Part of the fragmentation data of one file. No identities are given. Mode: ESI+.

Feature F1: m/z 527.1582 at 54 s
m_z: [527.165, 527.158, 525.370, 446.244, 445.239, 403.080, 402.060, 381.103, 381.096, 380.067, 380.062, 365.108, 365.098, 358.132, 347.079, 226.075, 214.011, 186.006, 185.963, 168.076, 157.058, 128.069]
intensity: [14, 100, 3, 4, 2, 3, 2, 12, 7, 8, 3, 2, 3, 3, 4, 6, 10, 3, 5, 9, 2, 10]

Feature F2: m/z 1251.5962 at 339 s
m_z: [980.902, 742.289, 699.315, 656.314, 615.274, 613.287, 613.277, 597.263, 596.256, 576.292, 533.324, 517.297, 515.317, 498.285, 481.277, 193.162]
intensity: [55, 19, 25, 12, 29, 26, 16, 32, 13, 18, 66, 13, 35, 23, 23, 100]

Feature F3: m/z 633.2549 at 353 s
m_z: [618.276, 616.295, 616.168, 598.273, 501.304, 482.271, 432.124, 367.215, 359.201, 357.225, 334.158, 328.129, 315.029, 301.127, 301.118, 255.110, 203.176, 199.965, 184.072, 178.060, 114.067, 84.081]
intensity: [18, 17, 16, 14, 27, 17, 24, 23, 18, 15, 13, 17, 37, 24, 100, 24, 20, 23, 20, 14, 20, 30]

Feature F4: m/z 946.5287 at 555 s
m_z: [946.533, 894.005, 831.485, 831.465, 716.408, 684.407, 577.311, 569.331, 555.249, 525.300, 474.272, 474.257, 462.245, 440.278, 438.235, 428.259, 356.235, 322.239, 271.144, 263.140, 143.086, 69.071]
intensity: [100, 11, 12, 57, 21, 16, 19, 9, 8, 15, 8, 14, 9, 8, 9, 12, 13, 9, 11, 21, 15, 14]

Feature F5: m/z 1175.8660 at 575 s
m_z: [941.387, 785.896, 785.624, 785.596, 784.950, 783.585, 783.573, 714.403, 686.953, 478.292, 394.260, 375.296, 373.278, 357.282, 355.266, 339.275, 339.268, 317.086, 279.224, 205.158, 175.149, 118.087]
intensity: [8, 12, 6, 100, 25, 21, 76, 9, 14, 21, 8, 14, 15, 7, 15, 13, 21, 16, 21, 5, 14, 8]

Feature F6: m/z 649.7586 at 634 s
m_z: [644.035, 643.694, 643.367, 643.354, 291.215, 247.195, 221.128, 177.108, 175.093, 165.087, 133.085, 124.080, 121.065, 102.069, 89.062, 87.047, 85.104, 73.031, 71.089, 57.074, 45.038, 41.043]
intensity: [6, 11, 9, 8, 5, 6, 8, 21, 7, 8, 57, 8, 8, 7, 78, 28, 10, 9, 20, 9, 100, 6]

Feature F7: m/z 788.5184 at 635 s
m_z: [780.440, 779.931, 309.172, 291.216, 247.196, 221.128, 199.117, 177.106, 175.091, 165.088, 147.078, 133.085, 131.068, 102.068, 89.062, 87.046, 85.104, 80.057, 73.068, 71.089, 57.074, 45.038]
intensity: [6, 29, 4, 9, 9, 6, 6, 21, 7, 5, 5, 38, 8, 4, 100, 23, 13, 14, 7, 15, 16, 65]

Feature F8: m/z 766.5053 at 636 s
m_z: [757.923, 352.728, 291.217, 247.195, 221.130, 177.107, 175.093, 165.087, 147.079, 133.085, 121.066, 117.091, 102.067, 89.062, 87.046, 85.104, 80.058, 73.068, 71.089, 57.074, 45.038, 43.059]
intensity: [23, 6, 9, 17, 7, 21, 4, 5, 4, 51, 10, 9, 4, 100, 17, 12, 6, 10, 30, 15, 86, 9]

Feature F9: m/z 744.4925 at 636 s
m_z: [735.912, 673.344, 330.718, 291.215, 247.194, 221.130, 199.118, 177.108, 175.094, 165.087, 133.085, 131.069, 124.081, 121.065, 89.062, 87.047, 85.103, 73.070, 73.068, 71.089, 57.074, 45.038]
intensity: [39, 5, 6, 19, 21, 13, 6, 35, 7, 6, 76, 13, 12, 15, 98, 38, 9, 5, 9, 53, 27, 100]
